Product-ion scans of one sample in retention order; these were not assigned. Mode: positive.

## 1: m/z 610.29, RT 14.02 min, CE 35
174.20[2] 192.21[3] 195.12[16] 196.09[2] 224.32[4] 236.23[8] 348.26[2] 365.17[12] 366.28[6] 368.24[10] 369.31[4] 396.61[7] 397.31[98] 398.31[30] 399.21[5] 413.32[3] 434.24[2] 436.25[11] 437.23[4] 448.27[100] 449.39[26] 450.41[6] 577.39[23] 578.37[9] 579.38[3] 591.51[2] 592.40[5]

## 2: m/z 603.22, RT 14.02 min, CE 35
295.18[17] 296.14[3] 313.15[3] 393.59[2] 394.28[27] 395.26[6] 411.25[100] 412.25[24] 429.30[2] 557.31[5] 584.22[3] 585.29[15] 586.25[7] 587.38[2]

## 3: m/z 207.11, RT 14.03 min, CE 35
89.15[26] 100.89[3] 107.13[2] 133.02[53] 134.10[2] 145.22[33] 146.13[5] 151.14[100] 152.20[2] 162.12[2] 165.31[7] 180.22[2] 186.22[2] 188.13[10] 189.13[4] 190.13[5]

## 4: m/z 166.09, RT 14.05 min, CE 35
120.12[100] 121.18[8] 149.16[5]

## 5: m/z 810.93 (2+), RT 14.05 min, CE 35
308.19[4] 658.24[2] 666.16[15] 667.06[4] 671.14[3] 680.09[63] 681.02[11] 722.70[17] 723.43[2] 727.65[4] 728.57[4] 736.60[100] 737.61[22] 788.30[12] 789.03[4] 793.24[6] 794.12[5] 994.40[2] 1065.54[8] 1066.57[3] 1164.59[18] 1165.56[12] 1166.62[5] 1221.58[8] 1222.67[8]

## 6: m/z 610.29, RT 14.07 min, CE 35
195.11[14] 224.21[4] 236.17[9] 337.38[3] 348.31[3] 365.25[17] 366.23[5] 368.20[12] 369.35[2] 380.25[2] 395.41[2] 396.36[5] 397.29[86] 398.28[23] 399.39[3] 434.13[3] 436.20[12] 448.31[100] 449.28[23] 450.28[4] 577.32[24] 578.33[8] 591.34[3] 592.31[3] 593.47[2]

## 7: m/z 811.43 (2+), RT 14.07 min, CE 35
308.24[4] 611.57[3] 666.08[15] 666.91[3] 679.85[37] 680.57[38] 681.53[3] 722.65[19] 723.56[5] 727.73[3] 728.54[2] 736.69[100] 737.71[26] 787.92[10] 788.55[8] 789.48[2] 793.26[8] 794.09[3] 994.54[6] 1065.56[7] 1066.65[5] 1164.67[18] 1165.64[10] 1166.59[5] 1221.65[7] 1222.65[5]

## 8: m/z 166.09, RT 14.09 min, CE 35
120.10[100] 121.13[9] 149.07[5]

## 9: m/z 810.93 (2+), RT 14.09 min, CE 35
456.43[3] 538.45[2] 666.21[23] 667.20[2] 680.13[69] 681.00[12] 722.50[14] 723.19[8] 727.72[6] 736.67[100] 737.56[19] 788.18[20] 789.13[3] 792.97[4] 793.67[5] 794.52[4] 994.46[5] 995.50[3] 1065.65[10] 1066.58[5] 1067.57[3] 1136.77[3] 1164.55[18] 1165.58[15] 1166.65[4] 1221.60[8] 1222.68[7] 1223.57[3]

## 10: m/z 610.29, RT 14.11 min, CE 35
195.15[16] 224.30[3] 236.28[8] 336.33[3] 365.27[14] 366.31[6] 368.10[12] 369.38[3] 395.31[2] 397.26[97] 398.28[26] 399.20[4] 404.15[2] 434.31[3] 435.75[3] 436.39[12] 437.36[3] 448.24[100] 449.28[28] 450.30[5] 577.32[22] 578.32[6] 591.54[3] 592.33[4]

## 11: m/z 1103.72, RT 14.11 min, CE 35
339.22[5] 391.25[3] 485.29[12] 486.33[10] 504.38[3] 536.14[3] 598.55[5] 607.39[14] 632.31[7] 637.40[3] 647.19[22] 648.25[7] 665.36[100] 666.37[42] 667.48[13] 834.35[7] 859.51[3] 875.76[3] 891.62[5] 892.46[8] 893.44[4] 894.43[3] 970.51[4] 1043.49[37] 1044.62[17] 1045.45[8] 1083.60[25] 1084.60[14]

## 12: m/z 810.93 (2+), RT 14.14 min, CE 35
308.37[5] 439.36[2] 666.13[16] 667.06[3] 671.53[3] 680.09[53] 681.14[8] 722.62[12] 727.78[5] 736.58[100] 737.58[23] 788.15[10] 789.24[2] 793.17[8] 794.08[4] 994.53[3] 995.51[3] 1065.60[7] 1066.62[5] 1164.57[18] 1165.64[11] 1166.71[3] 1221.68[8] 1222.49[4]

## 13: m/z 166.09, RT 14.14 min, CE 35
120.10[100] 121.14[8] 149.05[5]

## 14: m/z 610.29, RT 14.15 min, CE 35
174.17[3] 195.14[18] 236.21[10] 337.27[3] 348.15[2] 365.33[16] 366.34[4] 368.24[12] 396.23[3] 397.28[100] 398.23[29] 399.33[4] 404.30[2] 434.33[4] 436.20[20] 448.25[96] 449.31[25] 450.34[3] 577.28[27] 578.28[12] 580.21[2] 591.40[3] 592.39[2] 593.35[3]

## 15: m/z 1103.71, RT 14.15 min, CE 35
339.29[4] 391.17[3] 392.38[2] 485.37[11] 486.37[11] 504.26[5] 514.33[3] 536.42[3] 607.40[11] 608.39[4] 647.56[19] 648.52[7] 649.42[3] 665.37[100] 666.42[39] 667.33[7] 745.24[4] 835.44[4] 859.57[5] 875.49[4] 892.52[15] 893.48[3] 1043.38[28] 1044.45[15] 1045.60[7] 1083.66[17] 1084.80[11] 1085.69[3]

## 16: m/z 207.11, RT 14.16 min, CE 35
89.13[22] 133.10[54] 134.14[3] 145.18[27] 146.22[3] 151.09[100] 165.16[2] 176.85[2] 179.29[2] 188.16[8] 189.13[5] 190.18[7]

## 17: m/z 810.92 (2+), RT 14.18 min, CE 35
308.23[2] 666.05[18] 666.99[3] 671.24[2] 679.80[32] 680.55[39] 681.63[2] 722.39[11] 723.15[8] 727.89[7] 728.77[3] 736.63[100] 737.56[20] 788.21[17] 789.24[3] 793.24[7] 793.98[4] 994.61[6] 995.60[3] 1065.57[10] 1066.56[5] 1164.63[24] 1165.61[13] 1166.58[5] 1221.51[8] 1222.62[6] 1223.68[3]

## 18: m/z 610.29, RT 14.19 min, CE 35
174.24[3] 195.13[15] 236.22[8] 336.36[3] 348.38[2] 353.56[2] 365.25[14] 366.32[5] 368.18[12] 380.23[2] 395.25[3] 397.29[92] 398.30[22] 399.40[4] 404.27[2] 413.37[2] 434.31[3] 436.22[15] 437.26[3] 448.22[100] 449.24[24] 450.35[4] 577.26[21] 578.29[9] 591.40[3] 592.34[4] 593.34[3]

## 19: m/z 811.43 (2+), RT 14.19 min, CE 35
308.24[6] 666.03[29] 666.96[6] 671.14[5] 679.86[61] 680.56[58] 681.50[6] 722.43[16] 723.15[17] 727.80[8] 728.65[5] 736.36[99] 737.07[100] 738.07[10] 780.54[4] 788.14[30] 788.96[11] 793.24[18] 794.10[8] 994.42[7] 1065.58[12] 1066.61[9] 1164.57[35] 1165.59[23] 1166.68[7] 1221.58[14] 1222.62[10] 1223.67[6]

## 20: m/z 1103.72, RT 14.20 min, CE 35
339.19[7] 485.34[11] 486.37[17] 487.36[4] 504.29[6] 607.41[17] 632.47[4] 633.45[3] 647.33[17] 648.11[8] 665.33[100] 666.30[47] 667.37[9] 747.20[6] 834.52[4] 835.44[6] 859.41[5] 874.13[5] 891.51[6] 892.44[18] 893.33[6] 988.51[5] 1043.52[38] 1044.50[20] 1045.60[8] 1083.66[19] 1084.56[18] 1085.74[4]

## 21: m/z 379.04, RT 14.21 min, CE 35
310.02[100] 311.01[14] 312.05[26]

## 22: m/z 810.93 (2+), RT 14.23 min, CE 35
538.46[3] 665.98[17] 666.67[14] 667.41[4] 680.12[79] 680.95[10] 681.65[6] 722.71[24] 723.64[4] 727.74[8] 728.73[3] 736.65[100] 737.58[27] 787.88[10] 788.59[14] 789.45[3] 793.24[10] 794.03[4] 994.45[4] 995.51[5] 1065.55[11] 1066.55[4] 1067.69[4] 1164.57[25] 1165.63[17] 1166.66[5] 1221.67[11] 1222.64[8]

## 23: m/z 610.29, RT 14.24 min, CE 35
174.12[3] 192.26[2] 195.17[18] 224.26[3] 236.20[9] 348.32[3] 365.22[13] 366.37[6] 368.21[15] 369.35[2] 380.22[2] 395.24[5] 397.23[95] 398.28[25] 399.45[6] 434.27[6] 436.32[11] 437.37[4] 448.27[100] 449.20[29] 450.31[4] 577.34[27] 578.35[9] 591.52[2] 592.44[5]

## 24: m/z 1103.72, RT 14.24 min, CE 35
357.21[3] 391.35[4] 485.43[11] 486.41[15] 504.42[3] 598.36[3] 607.43[8] 632.31[5] 647.41[14] 648.40[12] 649.44[4] 665.33[100] 666.34[37] 667.39[6] 745.33[6] 778.14[3] 834.49[6] 835.43[5] 859.46[4] 891.54[7] 892.39[13] 893.47[3] 970.46[4] 1043.42[29] 1044.46[18] 1045.63[7] 1083.74[23] 1084.71[11]

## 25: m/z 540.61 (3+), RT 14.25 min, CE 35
476.35[4] 482.13[4] 490.04[2] 491.36[9] 492.07[5] 497.81[4] 509.71[7] 680.18[4] 681.20[3] 736.65[100] 737.55[20] 808.30[2]

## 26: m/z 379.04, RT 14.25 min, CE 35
310.00[100] 311.11[15] 312.02[22]

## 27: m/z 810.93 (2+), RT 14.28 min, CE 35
308.25[5] 439.24[4] 666.15[34] 666.98[6] 671.40[6] 680.08[100] 681.09[17] 722.39[20] 723.14[17] 727.66[11] 728.39[5] 736.46[99] 737.13[81] 738.03[12] 780.29[4] 787.97[18] 788.71[15] 793.23[9] 794.13[10] 994.56[8] 995.59[4] 1065.56[15] 1066.67[9] 1164.55[31] 1165.61[20] 1166.45[8] 1221.55[15] 1222.64[10]

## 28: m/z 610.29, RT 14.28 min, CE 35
174.20[3] 195.16[16] 196.20[2] 236.19[9] 336.33[2] 348.26[2] 365.33[15] 366.34[7] 368.34[10] 369.31[4] 395.46[2] 396.52[10] 397.28[100] 398.25[25] 399.30[4] 404.44[2] 434.20[3] 436.22[15] 437.25[2] 448.32[100] 449.30[31] 450.34[4] 577.30[29] 578.34[11] 579.39[3] 591.19[3] 592.29[4] 593.38[2]

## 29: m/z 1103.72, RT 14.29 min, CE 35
339.28[7] 357.20[5] 391.37[4] 485.42[9] 486.36[15] 504.43[6] 514.34[4] 607.37[9] 608.27[4] 632.41[6] 647.39[28] 648.29[8] 649.22[5] 664.70[5] 665.31[100] 666.36[41] 667.50[6] 816.71[3] 834.35[6] 875.61[3] 891.38[3] 892.40[14] 893.38[6] 1043.46[38] 1044.42[22] 1045.49[8] 1083.57[23] 1084.75[9]

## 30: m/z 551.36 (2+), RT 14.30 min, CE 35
210.26[6] 212.33[3] 243.08[5] 311.64[4] 324.24[85] 325.33[13] 435.23[3] 438.81[7] 485.61[4] 486.59[4] 494.89[7] 499.89[5] 511.36[5] 523.41[4] 533.34[5] 534.15[6] 535.42[13] 632.39[7] 665.47[5] 720.51[6] 744.53[5] 760.60[5] 778.27[100] 779.50[44] 859.30[13] 874.57[11] 988.61[12] 989.47[11]

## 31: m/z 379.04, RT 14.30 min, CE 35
310.04[100] 311.05[14] 312.04[30]

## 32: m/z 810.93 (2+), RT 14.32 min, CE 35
308.16[3] 665.84[9] 666.56[14] 680.08[67] 681.16[12] 722.43[9] 723.09[13] 724.11[2] 727.84[5] 728.66[3] 736.62[100] 737.57[27] 780.51[2] 787.93[12] 788.55[14] 793.28[6] 794.12[4] 994.55[5] 995.60[4] 1065.59[10] 1066.73[5] 1164.59[22] 1165.63[13] 1166.64[5] 1167.70[3] 1221.70[10] 1222.69[6] 1223.62[3]

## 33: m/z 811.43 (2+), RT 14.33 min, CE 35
665.83[7] 666.59[9] 679.88[31] 680.57[30] 681.49[4] 722.39[9] 723.23[7] 727.75[4] 728.49[2] 736.70[100] 737.65[19] 788.17[12] 793.10[9] 794.07[4] 994.58[5] 995.60[2] 1065.56[7] 1066.58[3] 1164.63[17] 1165.65[12] 1166.71[4] 1221.61[9] 1222.64[5] 1223.61[3]

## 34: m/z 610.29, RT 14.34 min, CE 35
174.15[4] 195.17[16] 196.20[2] 224.17[4] 236.19[8] 336.18[2] 348.15[3] 365.25[13] 366.37[7] 368.27[11] 380.38[2] 396.57[6] 397.31[100] 398.35[24] 399.34[3] 413.22[2] 434.38[3] 436.23[15] 437.25[2] 448.26[97] 449.29[25] 450.36[2] 577.30[25] 578.41[8] 592.30[3] 593.26[3]

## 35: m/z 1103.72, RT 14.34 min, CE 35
339.28[8] 357.30[5] 391.13[6] 485.29[24] 486.36[6] 487.30[6] 514.40[5] 536.60[8] 607.38[9] 632.33[5] 637.43[4] 647.32[24] 648.29[18] 649.19[4] 665.29[100] 666.30[46] 667.49[7] 745.35[6] 834.44[6] 859.62[4] 892.25[18] 893.46[4] 1043.47[32] 1044.52[21] 1045.59[7] 1083.65[22] 1084.69[17] 1085.74[4]

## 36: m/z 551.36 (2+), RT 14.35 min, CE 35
210.13[12] 211.25[9] 324.25[80] 325.20[18] 389.72[11] 412.40[5] 447.02[5] 468.93[5] 470.23[5] 500.03[7] 519.30[10] 530.51[5] 532.23[4] 533.32[6] 534.35[12] 536.30[12] 632.11[6] 649.33[5] 720.31[10] 761.61[5] 778.32[100] 779.32[36] 780.57[7] 859.26[5] 859.86[6] 874.19[6] 988.45[12] 989.80[8]

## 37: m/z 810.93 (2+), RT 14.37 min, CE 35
308.25[4] 439.23[2] 538.50[2] 666.15[21] 671.17[2] 672.18[2] 680.08[61] 681.05[17] 682.05[2] 722.70[15] 723.61[3] 727.69[6] 736.65[100] 737.55[19] 780.52[4] 787.96[12] 788.75[9] 789.58[2] 793.32[7] 794.17[4] 994.44[6] 1065.58[9] 1066.65[4] 1164.62[24] 1165.54[15] 1166.59[3] 1221.61[8] 1222.60[7]

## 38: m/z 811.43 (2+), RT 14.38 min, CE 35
538.37[3] 611.59[2] 657.85[2] 666.10[15] 666.92[4] 680.08[58] 681.11[15] 682.22[2] 722.65[17] 727.74[5] 728.62[4] 736.66[100] 737.58[19] 738.74[2] 788.16[21] 789.12[5] 793.25[11] 794.13[5] 994.50[4] 995.58[3] 1065.51[8] 1066.61[6] 1164.59[17] 1165.57[14] 1166.73[5] 1221.64[9] 1222.61[6] 1223.70[4]

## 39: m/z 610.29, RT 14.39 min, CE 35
174.10[3] 195.09[18] 236.16[8] 348.36[3] 365.25[14] 366.28[3] 368.35[9] 369.36[3] 380.35[3] 395.60[3] 396.66[7] 397.30[90] 398.26[23] 399.35[3] 434.30[2] 436.30[13] 448.21[100] 449.35[23] 577.25[23] 578.33[6] 579.58[3] 591.35[2] 592.31[3] 593.21[2]

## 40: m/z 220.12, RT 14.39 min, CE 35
72.01[3] 90.08[41] 116.01[6] 174.11[5] 184.21[29] 185.17[3] 202.15[100] 203.19[9]

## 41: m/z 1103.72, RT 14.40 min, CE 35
339.21[6] 391.32[5] 485.47[10] 486.49[9] 504.24[3] 514.19[7] 537.21[3] 607.49[11] 632.30[9] 633.28[4] 647.33[24] 648.39[8] 665.34[100] 666.35[31] 667.38[5] 745.54[3] 834.43[8] 859.39[10] 891.66[6] 892.52[14] 893.41[6] 988.63[4] 1043.43[37] 1044.57[20] 1045.56[5] 1083.63[23] 1084.84[9] 1085.83[5]

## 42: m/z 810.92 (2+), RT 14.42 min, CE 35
308.26[6] 611.60[4] 665.87[17] 666.52[14] 679.84[60] 680.55[59] 681.50[8] 722.68[24] 723.55[11] 727.77[9] 736.33[100] 737.08[90] 737.94[11] 780.43[5] 788.17[27] 792.74[8] 793.65[13] 994.48[8] 995.47[5] 1065.58[14] 1066.61[12] 1164.58[34] 1165.59[22] 1166.63[6] 1221.57[16] 1222.63[8] 1223.68[4] 1358.78[4]

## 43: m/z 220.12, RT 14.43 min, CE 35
72.11[3] 90.06[43] 116.03[6] 174.16[5] 184.10[30] 185.19[4] 202.13[100] 203.25[9]

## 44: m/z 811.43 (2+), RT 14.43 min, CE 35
308.30[4] 456.33[3] 538.37[2] 666.08[16] 667.12[6] 671.64[4] 680.13[62] 681.13[14] 722.69[13] 723.44[4] 728.13[7] 736.65[100] 737.61[22] 780.32[2] 788.14[20] 789.15[6] 792.87[4] 793.53[8] 994.57[5] 1065.51[12] 1066.62[6] 1164.58[26] 1165.51[12] 1166.62[5] 1221.64[11] 1222.61[6] 1223.75[3]

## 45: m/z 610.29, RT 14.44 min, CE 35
174.28[3] 195.16[14] 236.28[8] 348.42[2] 365.27[15] 366.25[4] 368.29[9] 369.28[3] 380.07[3] 395.21[3] 397.22[100] 398.31[23] 399.37[3] 436.17[12] 437.26[3] 448.29[95] 449.38[23] 450.33[3] 577.31[22] 578.29[8] 579.41[2] 591.96[5] 593.18[2]

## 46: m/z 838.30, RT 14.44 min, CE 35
266.16[19] 284.11[4] 303.05[14] 321.13[46] 322.59[5] 339.09[61] 340.08[6] 352.26[7] 460.57[12] 478.15[5] 496.17[16] 497.23[4] 500.35[6] 514.14[100] 514.97[35] 523.05[4] 604.42[4] 609.87[4] 611.85[5] 622.25[5] 627.80[6] 628.63[4] 639.93[6] 646.54[6] 663.12[14] 820.23[39] 821.38[21] 822.12[10]

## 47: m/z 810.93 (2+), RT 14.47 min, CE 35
308.31[2] 421.35[2] 666.08[19] 667.05[3] 680.11[70] 681.10[12] 722.61[15] 723.45[5] 727.71[4] 736.66[100] 737.57[16] 788.22[15] 788.99[4] 793.30[8] 794.07[2] 994.47[2] 1065.48[7] 1066.50[4] 1164.57[16] 1165.55[10] 1166.59[4] 1221.61[10] 1222.62[6] 1223.74[2]

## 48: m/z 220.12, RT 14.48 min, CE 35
72.13[3] 90.07[40] 116.09[6] 174.11[5] 184.15[27] 185.20[3] 202.13[100] 203.25[10]

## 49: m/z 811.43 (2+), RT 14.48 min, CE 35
308.31[4] 421.34[3] 456.35[3] 666.05[25] 667.01[4] 671.20[4] 680.14[100] 681.13[23] 714.11[3] 722.75[26] 723.69[5] 727.87[6] 736.40[80] 737.09[100] 738.06[11] 780.24[4] 788.13[24] 789.11[8] 793.20[13] 794.04[7] 994.59[6] 1065.53[14] 1066.59[9] 1164.62[30] 1165.62[16] 1166.69[7] 1221.72[16] 1222.72[7]

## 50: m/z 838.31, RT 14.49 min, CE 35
302.10[7] 303.30[4] 321.24[52] 322.12[6] 338.32[11] 339.24[54] 352.27[12] 416.24[9] 460.29[12] 464.38[4] 465.11[6] 478.11[5] 496.12[8] 500.94[7] 514.18[100] 515.17[19] 578.96[5] 627.58[5] 636.05[5] 663.33[23] 676.27[11] 765.27[5] 790.39[6] 793.39[4] 801.42[12] 818.56[5] 819.28[4] 820.56[7]

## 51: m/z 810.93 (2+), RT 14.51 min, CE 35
308.35[2] 439.25[2] 538.19[3] 666.15[17] 671.32[3] 680.06[62] 681.06[16] 682.31[2] 722.48[11] 723.19[12] 727.77[7] 728.88[3] 736.63[100] 737.58[21] 788.21[14] 789.16[6] 792.80[5] 793.52[7] 794.47[2] 994.45[5] 1065.45[9] 1066.58[3] 1164.67[21] 1165.64[11] 1166.66[3] 1221.65[7] 1222.66[8] 1223.75[2]

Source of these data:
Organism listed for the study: Solanum melongena
MS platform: LTQ-FT (Thermo Fisher Scientific)
Run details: organism: Solanum melongena; tissue: flesh of fruit; cultivar: Senryounigou
Title: Comparison of metabolites among eggplant fruit tissues
Accession: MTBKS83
